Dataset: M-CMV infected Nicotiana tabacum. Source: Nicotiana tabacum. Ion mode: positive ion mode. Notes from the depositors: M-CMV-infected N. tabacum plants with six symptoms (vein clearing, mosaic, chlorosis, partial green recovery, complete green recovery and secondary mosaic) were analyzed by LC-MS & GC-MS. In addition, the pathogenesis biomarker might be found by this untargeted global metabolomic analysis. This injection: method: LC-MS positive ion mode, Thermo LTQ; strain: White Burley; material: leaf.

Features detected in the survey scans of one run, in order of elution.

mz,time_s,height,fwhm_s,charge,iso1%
807.7,104,2.0e4,3,1,43
400.3,104,1.8e4,2,-,-
134.1,105,1.9e4,11,-,-
443.3,105,5.9e4,2,1,31
404.3,105,4.1e4,6,-,-
392.1,105,2.4e4,2,1,22
182.1,106,5.9e4,3,-,-
243.2,106,3.6e4,2,-,-
317.3,106,1.6e4,9,-,-
275.2,106,3.6e4,2,-,-
262.1,106,3.4e4,3,-,-
281.4,106,2.7e4,3,-,-
352.1,106,2.0e4,3,1,38
209.2,107,4.6e4,2,-,-
298.1,107,2.0e4,2,-,-
269.2,107,1.4e4,3,-,-
318.3,107,2.4e4,3,-,-
276.2,107,1.5e4,3,-,-
236.1,107,4.2e4,5,-,-
91.0,108,5.3e4,11,-,-
128.1,108,4.9e4,2,-,-
406.5,108,3.5e4,2,-,-
278.5,108,3.1e4,5,-,-
184.2,108,6.3e4,2,-,-
404.6,108,4.2e4,3,1,18
395.1,108,3.7e4,2,1,27
465.5,108,2.3e4,2,1,28
297.1,108,1.5e4,4,-,-
242.2,109,6.2e4,3,-,-
461.0,109,6.5e4,1,1,21
190.1,109,3.2e4,4,-,-
319.0,109,2.7e4,3,-,-
307.2,109,2.0e4,3,-,-
492.0,109,1.8e4,2,-,-
328.1,109,1.8e4,2,-,-
411.4,109,1.3e4,3,-,-
286.2,110,3.2e4,3,-,-
324.6,110,1.7e4,3,-,-
390.4,110,1.3e4,2,-,-
335.3,110,1.7e4,3,-,-
